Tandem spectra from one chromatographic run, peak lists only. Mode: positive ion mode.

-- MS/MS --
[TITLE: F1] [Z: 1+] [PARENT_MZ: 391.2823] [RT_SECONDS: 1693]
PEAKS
113.081 | 33
148.941 | 100
166.928 | 20
233.064 | 2
261.057 | 24
279.097 | 99

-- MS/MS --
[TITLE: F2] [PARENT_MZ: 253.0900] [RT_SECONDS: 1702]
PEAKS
59.086 | 21
83.046 | 3
123.159 | 3
147.159 | 4
149.165 | 5
151.053 | 5
169.105 | 5
175.007 | 4
193.099 | 9
194.995 | 47
197.240 | 10
207.188 | 14
210.986 | 67
212.029 | 3
217.270 | 27
225.238 | 6
235.188 | 100
236.063 | 3

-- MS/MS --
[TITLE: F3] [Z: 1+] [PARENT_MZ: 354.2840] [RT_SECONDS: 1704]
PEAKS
103.056 | 100
175.044 | 67
267.016 | 7
309.239 | 2
336.363 | 10
337.236 | 34

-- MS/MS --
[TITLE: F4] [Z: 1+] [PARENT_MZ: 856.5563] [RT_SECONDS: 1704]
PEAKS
124.999 | 2
184.072 | 100
305.979 | 12
465.236 | 2
769.470 | 36

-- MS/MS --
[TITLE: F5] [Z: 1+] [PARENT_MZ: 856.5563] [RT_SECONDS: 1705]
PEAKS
184.054 | 11
305.944 | 6
655.659 | 2
671.570 | 30
715.364 | 4
769.580 | 100
770.475 | 4
771.583 | 3
773.711 | 2
779.523 | 3
796.354 | 3
797.558 | 9
809.895 | 3
820.881 | 4
824.608 | 3
838.639 | 57
839.550 | 5
846.886 | 4

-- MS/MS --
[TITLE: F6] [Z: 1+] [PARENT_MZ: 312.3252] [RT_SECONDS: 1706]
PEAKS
96.974 | 5
152.150 | 6
183.175 | 10
238.139 | 5
239.108 | 6
252.162 | 19
253.186 | 11
256.290 | 11
266.185 | 6
267.175 | 31
268.122 | 5
270.208 | 13
271.194 | 4
276.229 | 16
277.332 | 6
284.247 | 21
294.242 | 100
295.135 | 18

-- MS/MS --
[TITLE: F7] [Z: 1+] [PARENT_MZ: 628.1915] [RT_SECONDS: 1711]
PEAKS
223.032 | 8
341.241 | 100
342.334 | 24
355.128 | 15
370.960 | 33
445.215 | 15
453.311 | 9
547.277 | 8
565.526 | 15
568.190 | 10
570.259 | 12
582.627 | 6
583.552 | 13
592.244 | 6
593.433 | 14
609.591 | 23
610.611 | 31
611.563 | 29

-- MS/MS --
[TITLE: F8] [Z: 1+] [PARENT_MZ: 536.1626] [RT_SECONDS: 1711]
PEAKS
147.064 | 3
149.044 | 55
167.054 | 12
221.083 | 11
223.062 | 10
225.041 | 3
239.093 | 5
281.050 | 72
299.060 | 100
326.964 | 6
341.016 | 11
344.975 | 21
355.068 | 2
358.842 | 2
359.027 | 15
415.035 | 45
417.855 | 7
476.868 | 7

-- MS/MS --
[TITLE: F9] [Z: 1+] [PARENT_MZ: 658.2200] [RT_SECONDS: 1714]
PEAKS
223.070 | 17
224.092 | 13
225.049 | 14
355.124 | 29
356.093 | 10
357.107 | 31
371.200 | 61
372.194 | 50
373.095 | 100
445.025 | 18
447.192 | 59
459.267 | 9
559.407 | 12
577.438 | 10
594.143 | 13
595.107 | 54
640.525 | 35
641.524 | 41

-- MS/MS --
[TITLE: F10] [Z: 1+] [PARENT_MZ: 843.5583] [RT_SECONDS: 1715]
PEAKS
151.841 | 5
184.073 | 53
185.076 | 6
219.173 | 100
257.126 | 5
259.817 | 4
319.228 | 5
334.175 | 27
512.491 | 5
626.388 | 5
690.811 | 6
705.811 | 6
812.754 | 5

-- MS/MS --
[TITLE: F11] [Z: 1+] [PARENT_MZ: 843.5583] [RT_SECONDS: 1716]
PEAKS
184.076 | 7
219.138 | 100
334.277 | 24
524.293 | 11
552.451 | 42
657.639 | 10
658.613 | 43
659.398 | 7
685.570 | 7
702.564 | 16
742.772 | 10
770.640 | 21
780.665 | 7
781.846 | 7
785.634 | 11
799.653 | 10
825.661 | 49
826.716 | 7

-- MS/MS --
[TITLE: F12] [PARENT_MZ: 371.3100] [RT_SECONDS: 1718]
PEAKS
111.023 | 5
128.956 | 32
146.999 | 28
194.975 | 4
241.061 | 33
259.123 | 100
310.979 | 3
328.967 | 16
353.129 | 5
355.027 | 11

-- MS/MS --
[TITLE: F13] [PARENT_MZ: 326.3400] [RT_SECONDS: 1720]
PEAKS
163.106 | 11
174.987 | 9
183.028 | 8
195.165 | 3
238.123 | 4
249.246 | 4
250.943 | 100
251.799 | 5
256.298 | 8
266.213 | 9
267.165 | 12
281.242 | 22
282.166 | 3
284.156 | 14
290.246 | 4
298.284 | 6
308.226 | 49
309.253 | 24

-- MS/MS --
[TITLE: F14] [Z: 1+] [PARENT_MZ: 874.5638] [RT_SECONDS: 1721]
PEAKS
575.574 | 7
590.332 | 13
689.784 | 100
702.548 | 8
754.537 | 13
760.372 | 7
761.468 | 7
770.800 | 7
776.327 | 8
787.557 | 29
800.593 | 9
811.840 | 7
824.689 | 13
829.133 | 13
838.696 | 11
842.547 | 7
856.631 | 80
857.690 | 10

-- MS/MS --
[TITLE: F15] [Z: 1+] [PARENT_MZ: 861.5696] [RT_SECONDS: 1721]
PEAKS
107.049 | 40
147.078 | 4
163.111 | 87
184.072 | 19
193.175 | 4
207.997 | 15
213.090 | 15
219.173 | 100
265.307 | 4
274.730 | 4
338.893 | 4
380.179 | 8
486.220 | 27
498.219 | 15
546.249 | 4
592.261 | 21
774.517 | 5
861.567 | 30

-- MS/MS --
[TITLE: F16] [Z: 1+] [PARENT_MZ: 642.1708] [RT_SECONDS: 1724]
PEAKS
431.132 | 4
439.389 | 2
505.105 | 9
543.428 | 4
561.506 | 3
563.126 | 8
579.109 | 100
596.623 | 6
597.239 | 12
623.520 | 3
624.437 | 5
625.396 | 4

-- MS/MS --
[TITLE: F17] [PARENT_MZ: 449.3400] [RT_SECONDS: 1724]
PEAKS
98.099 | 69
416.003 | 100

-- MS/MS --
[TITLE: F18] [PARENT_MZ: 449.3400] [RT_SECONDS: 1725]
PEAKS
285.000 | 6
291.284 | 9
309.222 | 7
361.295 | 8
368.259 | 7
386.179 | 12
389.266 | 22
391.293 | 10
392.468 | 6
393.234 | 13
403.329 | 14
404.279 | 26
405.071 | 5
407.289 | 7
413.349 | 6
431.350 | 100
432.312 | 16
433.122 | 33

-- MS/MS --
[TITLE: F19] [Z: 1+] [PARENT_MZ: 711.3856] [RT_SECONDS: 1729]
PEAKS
215.104 | 8
367.053 | 8
431.529 | 7
526.473 | 6
613.575 | 30
614.401 | 8
619.545 | 7
624.453 | 12
630.620 | 7
637.650 | 10
638.486 | 7
647.808 | 9
648.619 | 23
653.417 | 100
666.501 | 9
675.323 | 8
693.393 | 53
700.571 | 10

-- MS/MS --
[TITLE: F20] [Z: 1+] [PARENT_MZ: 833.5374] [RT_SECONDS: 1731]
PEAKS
219.190 | 3
281.032 | 2
355.069 | 13
356.081 | 10
486.320 | 3
592.250 | 94
648.274 | 100
649.479 | 4
702.668 | 2
703.724 | 7
704.444 | 27
746.795 | 4
747.619 | 9
773.739 | 2
774.725 | 5
815.719 | 8
816.788 | 3
833.536 | 3

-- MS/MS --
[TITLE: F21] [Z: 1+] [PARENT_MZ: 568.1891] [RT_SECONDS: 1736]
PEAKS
355.139 | 2
371.125 | 41
463.246 | 3
481.289 | 3
487.452 | 2
503.151 | 3
505.425 | 9
519.061 | 100
519.728 | 5
523.270 | 12
549.682 | 3
550.513 | 7
551.541 | 5
552.477 | 2

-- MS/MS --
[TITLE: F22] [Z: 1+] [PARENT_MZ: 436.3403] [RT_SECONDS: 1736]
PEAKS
98.984 | 24
100.112 | 100
147.181 | 5
149.023 | 94
155.957 | 6
255.865 | 6
282.342 | 7
328.721 | 6
334.889 | 6
339.073 | 6
341.148 | 7
436.345 | 12

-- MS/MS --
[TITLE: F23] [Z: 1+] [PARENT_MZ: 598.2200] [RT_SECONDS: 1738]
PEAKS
281.031 | 2
357.129 | 4
371.116 | 12
372.112 | 8
373.102 | 32
447.129 | 3
505.139 | 7
520.342 | 7
521.159 | 100
522.040 | 2

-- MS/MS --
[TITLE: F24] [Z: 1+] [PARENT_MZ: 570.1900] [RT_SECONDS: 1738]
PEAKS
371.086 | 8
372.105 | 4
373.143 | 29
385.240 | 3
446.417 | 3
465.395 | 3
483.372 | 3
505.160 | 4
507.683 | 4
520.009 | 4
521.174 | 100
521.972 | 2
523.736 | 3
524.592 | 2
525.472 | 9
552.331 | 14
553.449 | 18

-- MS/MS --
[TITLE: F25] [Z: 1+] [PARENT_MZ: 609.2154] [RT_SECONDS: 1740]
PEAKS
184.088 | 12
333.208 | 13
395.159 | 15
437.447 | 11
511.407 | 19
532.429 | 18
533.463 | 11
545.335 | 43
548.659 | 13
549.543 | 17
551.417 | 34
553.395 | 14
563.799 | 24
564.633 | 29
573.627 | 12
590.490 | 40
591.523 | 100
592.393 | 35

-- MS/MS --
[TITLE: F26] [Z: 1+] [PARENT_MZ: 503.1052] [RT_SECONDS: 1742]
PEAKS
100.112 | 2
147.065 | 6
149.044 | 100
167.054 | 23
221.083 | 21
239.094 | 9
281.050 | 58
299.060 | 72
326.963 | 11
341.016 | 13
344.975 | 52
359.027 | 21
415.035 | 37

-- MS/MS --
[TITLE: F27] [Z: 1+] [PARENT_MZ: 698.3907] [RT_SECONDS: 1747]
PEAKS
184.023 | 3
221.082 | 5
295.037 | 5
347.210 | 4
552.478 | 3
557.400 | 16
563.523 | 4
574.521 | 7
577.198 | 3
578.237 | 4
600.570 | 12
608.166 | 3
612.993 | 5
622.487 | 4
635.542 | 4
653.344 | 100
680.482 | 13
681.540 | 11

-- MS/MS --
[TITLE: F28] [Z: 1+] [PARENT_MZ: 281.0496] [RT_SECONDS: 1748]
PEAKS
121.124 | 3
125.108 | 3
139.155 | 3
141.092 | 3
151.177 | 6
157.176 | 3
179.217 | 3
193.085 | 4
205.154 | 3
207.144 | 7
221.127 | 9
223.157 | 7
226.187 | 3
235.227 | 12
239.179 | 5
253.314 | 5
263.178 | 100
264.216 | 6

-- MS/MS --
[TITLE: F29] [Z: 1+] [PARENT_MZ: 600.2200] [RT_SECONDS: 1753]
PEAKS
283.008 | 5
357.153 | 4
359.197 | 3
372.083 | 4
373.165 | 18
374.149 | 8
375.111 | 23
507.181 | 10
521.507 | 3
522.219 | 11
523.211 | 100
526.422 | 3
537.498 | 5
542.434 | 3
555.329 | 5
581.841 | 5
582.484 | 6
583.488 | 10

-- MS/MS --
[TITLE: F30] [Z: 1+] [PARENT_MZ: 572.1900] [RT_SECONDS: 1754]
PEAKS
209.081 | 10
301.012 | 8
371.080 | 9
373.230 | 22
374.182 | 9
375.176 | 26
387.260 | 15
453.503 | 12
459.422 | 10
473.332 | 11
481.398 | 8
491.430 | 13
509.331 | 48
523.119 | 100
527.349 | 33
536.309 | 9
554.243 | 85
555.255 | 51

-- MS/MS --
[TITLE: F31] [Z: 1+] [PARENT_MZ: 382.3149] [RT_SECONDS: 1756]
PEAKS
103.075 | 100
137.094 | 2
175.030 | 54
188.138 | 3
228.192 | 3
262.089 | 3
304.222 | 3
308.108 | 3
309.234 | 2
319.239 | 6
322.159 | 10
322.808 | 3
324.317 | 4
335.907 | 4
337.203 | 25
346.291 | 8
364.328 | 30
365.312 | 17

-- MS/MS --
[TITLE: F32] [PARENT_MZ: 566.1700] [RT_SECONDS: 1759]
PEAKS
184.068 | 13
223.127 | 5
281.075 | 25
283.331 | 4
297.055 | 17
298.990 | 23
371.175 | 10
372.032 | 12
481.398 | 4
503.250 | 20
506.296 | 10
508.422 | 4
521.115 | 100
522.297 | 3
530.292 | 7
547.732 | 16
548.494 | 68
549.559 | 10

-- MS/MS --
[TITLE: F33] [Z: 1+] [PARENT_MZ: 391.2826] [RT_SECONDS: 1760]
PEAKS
113.078 | 31
148.965 | 100
166.958 | 22
233.073 | 3
261.098 | 17
279.115 | 93
289.160 | 2
373.229 | 3

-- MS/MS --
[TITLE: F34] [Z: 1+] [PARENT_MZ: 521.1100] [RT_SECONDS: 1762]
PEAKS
206.961 | 7
222.989 | 33
281.004 | 92
281.969 | 16
282.963 | 32
297.006 | 21
298.893 | 22
366.364 | 7
417.051 | 4
461.423 | 4
463.331 | 4
475.405 | 8
476.314 | 4
489.121 | 3
502.506 | 35
503.245 | 46
504.201 | 11
505.077 | 100

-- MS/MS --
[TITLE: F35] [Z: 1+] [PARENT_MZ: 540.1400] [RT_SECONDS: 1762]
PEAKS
255.166 | 7
269.957 | 4
282.184 | 4
283.051 | 5
285.189 | 4
327.206 | 5
435.350 | 6
459.429 | 11
477.418 | 30
479.430 | 4
480.483 | 10
495.377 | 63
504.398 | 6
505.253 | 5
507.183 | 34
521.550 | 14
522.532 | 56
523.195 | 100

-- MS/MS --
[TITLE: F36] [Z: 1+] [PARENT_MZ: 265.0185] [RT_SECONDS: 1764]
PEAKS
131.139 | 5
135.124 | 5
149.067 | 12
151.158 | 7
153.068 | 7
177.113 | 5
183.154 | 7
193.214 | 6
195.100 | 7
201.201 | 5
205.161 | 16
206.901 | 13
219.275 | 23
223.942 | 7
229.200 | 17
237.091 | 8
247.166 | 100
248.181 | 8

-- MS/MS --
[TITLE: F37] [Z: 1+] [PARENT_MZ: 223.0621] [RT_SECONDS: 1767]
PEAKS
176.966 | 19
205.072 | 14
206.963 | 100
209.047 | 6

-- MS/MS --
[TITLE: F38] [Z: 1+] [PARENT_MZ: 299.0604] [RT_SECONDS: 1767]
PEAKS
109.099 | 64
146.938 | 68
191.815 | 62
217.107 | 100
219.259 | 63
235.115 | 77
263.000 | 65
280.269 | 69
281.273 | 75

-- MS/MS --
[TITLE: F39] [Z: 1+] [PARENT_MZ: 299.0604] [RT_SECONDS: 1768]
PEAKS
111.095 | 7
143.025 | 5
165.149 | 5
183.225 | 5
193.204 | 5
199.013 | 21
203.198 | 5
211.067 | 9
217.122 | 7
239.154 | 20
243.307 | 5
253.128 | 16
254.170 | 5
263.298 | 23
271.202 | 6
281.104 | 100
282.078 | 26
283.010 | 42

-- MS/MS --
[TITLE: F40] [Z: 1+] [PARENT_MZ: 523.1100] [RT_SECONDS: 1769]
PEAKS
222.995 | 28
224.994 | 23
281.088 | 41
282.062 | 24
282.991 | 62
299.033 | 27
300.043 | 12
301.033 | 14
459.317 | 26
460.456 | 16
463.358 | 12
477.469 | 14
478.398 | 15
481.073 | 14
504.572 | 63
505.255 | 100
506.133 | 11
507.130 | 21

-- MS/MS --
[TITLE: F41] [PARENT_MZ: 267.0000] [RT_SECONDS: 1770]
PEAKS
123.123 | 4
137.112 | 5
149.115 | 3
155.054 | 3
169.050 | 17
183.058 | 4
193.114 | 5
203.156 | 3
207.113 | 6
209.143 | 8
210.201 | 3
211.058 | 20
221.144 | 9
225.141 | 10
231.128 | 18
239.195 | 7
249.137 | 100
250.124 | 3

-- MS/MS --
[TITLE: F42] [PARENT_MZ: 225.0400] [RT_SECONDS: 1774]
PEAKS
111.106 | 6
113.074 | 7
123.159 | 5
137.160 | 4
140.886 | 7
147.175 | 6
165.163 | 8
167.070 | 6
179.227 | 21
180.104 | 4
183.073 | 24
183.853 | 4
189.204 | 17
197.179 | 6
207.088 | 92
208.223 | 6
208.989 | 100
211.089 | 6

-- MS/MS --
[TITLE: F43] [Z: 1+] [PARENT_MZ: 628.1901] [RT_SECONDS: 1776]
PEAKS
341.312 | 100
342.309 | 29
355.266 | 11
371.158 | 10
467.570 | 6
489.143 | 21
505.001 | 33
547.083 | 7
565.453 | 9
568.461 | 15
570.271 | 8
582.662 | 6
583.405 | 9
592.084 | 6
593.289 | 9
609.589 | 8
610.537 | 29
611.554 | 36

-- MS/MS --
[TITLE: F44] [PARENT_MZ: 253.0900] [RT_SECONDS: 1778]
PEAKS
123.143 | 7
129.127 | 3
141.165 | 2
151.102 | 5
169.070 | 5
175.090 | 5
177.070 | 3
179.181 | 5
193.151 | 17
194.992 | 62
207.216 | 11
211.070 | 63
211.938 | 4
217.204 | 29
225.268 | 6
233.104 | 3
235.191 | 100
236.177 | 3

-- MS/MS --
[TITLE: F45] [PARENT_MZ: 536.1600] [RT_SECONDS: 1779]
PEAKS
147.065 | 3
149.044 | 51
167.055 | 10
221.083 | 11
223.062 | 11
225.042 | 2
239.094 | 6
281.050 | 76
297.080 | 3
299.060 | 100
326.963 | 4
341.016 | 10
344.975 | 16
359.027 | 16
415.035 | 54
417.856 | 6
476.867 | 9
503.105 | 5

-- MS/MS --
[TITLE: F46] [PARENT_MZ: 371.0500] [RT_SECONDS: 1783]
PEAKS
116.968 | 15
118.983 | 2
159.014 | 3
192.896 | 2
195.035 | 100
268.949 | 9
310.996 | 10
329.006 | 12
353.042 | 4
371.053 | 6

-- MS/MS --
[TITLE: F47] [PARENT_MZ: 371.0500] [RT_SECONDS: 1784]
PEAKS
110.981 | 4
128.964 | 24
147.003 | 21
194.993 | 22
241.143 | 27
259.154 | 83
259.818 | 5
269.111 | 2
295.069 | 9
311.002 | 14
313.140 | 5
325.360 | 4
329.042 | 100
330.042 | 3
352.337 | 4
353.126 | 26
354.165 | 5
355.096 | 88

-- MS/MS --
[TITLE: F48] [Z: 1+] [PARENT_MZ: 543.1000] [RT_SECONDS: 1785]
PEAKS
423.683 | 12
427.355 | 11
461.536 | 12
462.505 | 10
479.856 | 20
480.510 | 15
483.350 | 12
485.069 | 14
487.412 | 11
497.467 | 24
498.375 | 18
499.298 | 8
507.438 | 11
508.340 | 26
511.317 | 42
524.644 | 41
525.489 | 100
526.367 | 53

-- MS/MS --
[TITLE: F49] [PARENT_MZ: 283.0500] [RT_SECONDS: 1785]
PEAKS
97.101 | 1
135.115 | 1
191.023 | 1
209.076 | 1
265.250 | 1
266.020 | 1
267.014 | 2
267.999 | 1
283.047 | 100

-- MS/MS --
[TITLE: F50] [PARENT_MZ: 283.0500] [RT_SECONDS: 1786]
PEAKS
125.089 | 4
151.075 | 5
169.201 | 5
177.066 | 5
184.980 | 5
209.148 | 4
223.118 | 14
225.128 | 6
226.171 | 5
227.121 | 4
237.268 | 7
238.204 | 4
241.272 | 5
247.224 | 34
248.192 | 4
265.169 | 100
266.133 | 10
266.951 | 21

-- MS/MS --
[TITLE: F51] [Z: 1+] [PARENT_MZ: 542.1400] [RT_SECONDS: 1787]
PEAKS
367.443 | 7
410.454 | 7
412.360 | 8
437.417 | 6
465.394 | 6
479.438 | 26
481.255 | 10
482.312 | 7
483.405 | 7
484.493 | 8
495.410 | 18
496.461 | 12
497.434 | 23
507.432 | 50
509.096 | 7
523.502 | 14
524.476 | 82
525.328 | 100

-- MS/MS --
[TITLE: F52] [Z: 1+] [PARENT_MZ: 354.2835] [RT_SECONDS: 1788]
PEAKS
103.079 | 100
175.046 | 69
267.001 | 8
309.170 | 3
336.409 | 11
337.229 | 38

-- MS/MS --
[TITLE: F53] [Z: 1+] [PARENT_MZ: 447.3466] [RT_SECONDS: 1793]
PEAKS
85.117 | 16
99.093 | 18
141.058 | 77
148.934 | 5
167.047 | 3
289.028 | 100
307.118 | 54
334.993 | 6
357.055 | 12
384.301 | 4
387.289 | 6
389.255 | 5
391.064 | 38
411.479 | 4
429.250 | 20
430.139 | 4
431.087 | 68
432.235 | 4

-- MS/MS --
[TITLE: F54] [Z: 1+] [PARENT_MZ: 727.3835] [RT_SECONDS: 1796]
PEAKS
457.350 | 2
521.005 | 2
607.637 | 7
629.642 | 43
653.349 | 9
654.379 | 50
667.625 | 3
669.424 | 100
670.373 | 4
709.768 | 7

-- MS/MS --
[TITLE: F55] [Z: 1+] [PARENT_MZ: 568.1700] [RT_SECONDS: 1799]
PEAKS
194.975 | 4
207.089 | 4
223.266 | 6
289.171 | 5
301.127 | 5
371.113 | 13
390.284 | 5
463.313 | 6
481.423 | 22
504.485 | 8
505.463 | 33
519.218 | 7
522.561 | 20
523.383 | 100
532.798 | 6
549.548 | 5
550.550 | 31
551.541 | 20

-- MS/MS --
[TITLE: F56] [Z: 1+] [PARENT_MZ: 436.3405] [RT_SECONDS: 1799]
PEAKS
98.984 | 18
100.112 | 100
141.072 | 4
149.022 | 43
167.033 | 6
217.895 | 3
222.969 | 4
291.058 | 4

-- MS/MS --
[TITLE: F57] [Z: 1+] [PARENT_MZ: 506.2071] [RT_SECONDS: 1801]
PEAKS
155.127 | 30
281.095 | 12
282.048 | 20
283.025 | 19
284.056 | 24
343.922 | 7
371.169 | 45
416.205 | 9
417.248 | 8
418.225 | 8
419.355 | 21
443.433 | 27
445.728 | 8
447.379 | 7
461.309 | 100
487.471 | 23
488.391 | 33
489.982 | 62

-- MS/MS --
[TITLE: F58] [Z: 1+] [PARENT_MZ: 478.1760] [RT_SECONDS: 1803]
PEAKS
127.059 | 6
141.114 | 9
194.993 | 7
220.972 | 6
222.060 | 10
237.112 | 8
297.235 | 6
371.160 | 43
397.404 | 7
404.377 | 12
405.159 | 8
407.871 | 6
415.285 | 23
418.383 | 8
433.339 | 100
443.227 | 6
460.389 | 52
461.360 | 11

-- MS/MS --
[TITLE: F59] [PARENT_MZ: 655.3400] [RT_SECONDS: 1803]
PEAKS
117.009 | 100
118.013 | 21
189.030 | 35
241.061 | 22
245.092 | 42
246.096 | 31
353.187 | 24
354.189 | 40
355.192 | 29
384.200 | 23
385.202 | 22
391.105 | 24
392.108 | 38
393.110 | 25
447.168 | 21
448.171 | 44
449.174 | 48
655.337 | 33

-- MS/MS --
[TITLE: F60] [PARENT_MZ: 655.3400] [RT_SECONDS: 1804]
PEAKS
353.172 | 4
354.228 | 6
355.286 | 6
370.234 | 4
371.301 | 4
385.319 | 5
391.081 | 10
392.167 | 20
393.120 | 19
402.228 | 3
403.288 | 4
447.172 | 37
448.189 | 88
449.209 | 100
599.377 | 10
625.421 | 4
637.685 | 6
638.518 | 7

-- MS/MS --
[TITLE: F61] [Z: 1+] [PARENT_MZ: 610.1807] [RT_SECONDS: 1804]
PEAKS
149.044 | 20
167.055 | 3
184.072 | 3
221.083 | 32
225.042 | 3
239.094 | 13
266.997 | 5
268.977 | 2
281.050 | 15
285.008 | 35
299.060 | 24
344.975 | 6
355.068 | 100
400.983 | 14
415.034 | 9
418.994 | 8

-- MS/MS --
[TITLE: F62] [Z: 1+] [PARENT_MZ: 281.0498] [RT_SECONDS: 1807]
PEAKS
123.084 | 4
141.090 | 5
163.192 | 4
175.055 | 4
179.174 | 3
190.997 | 5
193.135 | 4
211.141 | 4
221.074 | 90
221.975 | 3
223.138 | 5
225.160 | 4
235.253 | 12
239.098 | 4
245.305 | 23
253.270 | 3
263.215 | 100
264.229 | 6

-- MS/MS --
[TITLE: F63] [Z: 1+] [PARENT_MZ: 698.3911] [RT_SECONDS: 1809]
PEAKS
207.062 | 18
452.536 | 16
495.322 | 17
507.503 | 18
513.435 | 24
557.549 | 44
581.491 | 21
600.432 | 42
617.435 | 27
635.422 | 38
640.414 | 25
652.853 | 37
653.525 | 39
656.563 | 17
662.647 | 38
663.453 | 23
680.755 | 100
681.683 | 26

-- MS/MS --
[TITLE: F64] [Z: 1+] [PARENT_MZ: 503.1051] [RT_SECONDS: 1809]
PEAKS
123.078 | 3
147.065 | 5
149.044 | 100
167.054 | 21
171.806 | 3
214.947 | 3
221.083 | 17
225.038 | 3
236.091 | 6
239.094 | 8
281.050 | 73
299.060 | 94
326.963 | 10
341.016 | 8
344.974 | 43
359.027 | 23
373.299 | 3
415.034 | 36

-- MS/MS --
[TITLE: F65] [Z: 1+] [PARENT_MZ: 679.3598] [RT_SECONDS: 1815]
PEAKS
183.993 | 14
299.318 | 16
435.535 | 16
494.430 | 17
499.802 | 17
507.299 | 13
549.383 | 27
589.761 | 14
605.467 | 36
606.358 | 100
618.853 | 15
619.568 | 16
621.395 | 17
635.611 | 23
644.423 | 17
660.684 | 19
661.599 | 59
662.457 | 28

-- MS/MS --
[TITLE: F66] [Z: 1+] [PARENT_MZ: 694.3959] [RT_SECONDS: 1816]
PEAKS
255.237 | 6
437.292 | 7
509.531 | 9
550.557 | 8
551.645 | 27
552.534 | 7
575.569 | 6
579.640 | 13
613.531 | 8
621.368 | 100
631.579 | 16
634.330 | 9
648.506 | 6
649.623 | 13
650.503 | 5
658.542 | 10
676.551 | 26
677.568 | 19

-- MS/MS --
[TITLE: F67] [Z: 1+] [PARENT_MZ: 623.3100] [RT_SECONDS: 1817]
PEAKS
147.116 | 46
148.120 | 25
189.163 | 6
223.051 | 8
239.046 | 9
240.049 | 6
244.997 | 45
246.000 | 11
295.108 | 6
296.112 | 6
321.028 | 17
322.031 | 11
377.090 | 21
378.094 | 21
433.152 | 62
434.156 | 100
435.159 | 32
623.315 | 48

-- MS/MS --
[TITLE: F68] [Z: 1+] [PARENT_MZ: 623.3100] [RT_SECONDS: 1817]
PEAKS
279.132 | 4
280.148 | 4
295.132 | 5
296.141 | 4
321.061 | 5
351.215 | 4
352.223 | 6
377.135 | 12
378.139 | 10
433.232 | 66
434.194 | 100
435.182 | 17
453.193 | 4
454.162 | 7
509.266 | 6
510.255 | 16
566.322 | 20
567.317 | 4

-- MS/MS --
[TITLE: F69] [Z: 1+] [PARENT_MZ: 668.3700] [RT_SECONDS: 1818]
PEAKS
272.208 | 4
279.112 | 3
280.117 | 3
335.174 | 3
336.177 | 3
434.156 | 4
435.158 | 2
454.122 | 3
455.124 | 4
509.183 | 2
510.186 | 16
511.189 | 23
566.255 | 2
567.250 | 8
622.311 | 12
623.314 | 100

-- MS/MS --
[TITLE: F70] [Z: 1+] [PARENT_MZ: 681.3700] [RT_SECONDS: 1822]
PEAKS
184.113 | 9
441.543 | 6
475.267 | 8
495.411 | 7
496.573 | 14
500.564 | 7
583.565 | 7
590.487 | 6
607.418 | 6
618.457 | 9
621.413 | 78
622.378 | 100
624.469 | 6
635.532 | 23
636.460 | 6
662.909 | 8
663.595 | 33
664.605 | 15

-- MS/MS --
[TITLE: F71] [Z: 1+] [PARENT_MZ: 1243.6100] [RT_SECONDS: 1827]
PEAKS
453.117 | 6
454.081 | 2
509.302 | 5
510.191 | 11
621.435 | 86
622.349 | 100
623.354 | 65
663.208 | 2
799.712 | 7
891.786 | 3
933.744 | 9
1069.344 | 5
1110.734 | 10
1125.831 | 7
1171.756 | 5
1177.513 | 4
1186.051 | 2
1196.634 | 5

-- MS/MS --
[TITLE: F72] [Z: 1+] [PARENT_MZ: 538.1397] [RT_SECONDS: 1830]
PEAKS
104.107 | 100
149.044 | 22
167.054 | 6
184.072 | 26
223.062 | 13
225.041 | 6
281.050 | 19
283.047 | 15
299.060 | 23
300.061 | 7
301.057 | 23
304.903 | 8
322.913 | 11
346.971 | 9
360.837 | 7
417.032 | 12
419.851 | 30
478.864 | 13

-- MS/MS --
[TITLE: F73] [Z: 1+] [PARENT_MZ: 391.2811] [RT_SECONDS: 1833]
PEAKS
113.065 | 28
148.940 | 100
166.962 | 22
260.315 | 3
261.078 | 19
279.112 | 90
373.342 | 6

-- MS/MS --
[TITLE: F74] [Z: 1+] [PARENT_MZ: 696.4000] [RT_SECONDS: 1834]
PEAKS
511.490 | 53
552.453 | 6
597.569 | 10
598.498 | 17
609.305 | 19
615.639 | 15
620.485 | 5
621.405 | 100
622.344 | 27
623.502 | 41
633.652 | 11
638.389 | 12
640.308 | 8
651.484 | 23
662.054 | 7
666.611 | 5
678.559 | 52
679.378 | 29

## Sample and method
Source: Mus musculus
Acquired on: LTQ Orbitrap Velos
Preparation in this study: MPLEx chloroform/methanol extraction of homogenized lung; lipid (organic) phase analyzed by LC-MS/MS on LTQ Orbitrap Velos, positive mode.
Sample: time: 1 days; method: lipidomics LC-MS/MS positive mode, LTQ Orbitrap Velos; material: lung
Project: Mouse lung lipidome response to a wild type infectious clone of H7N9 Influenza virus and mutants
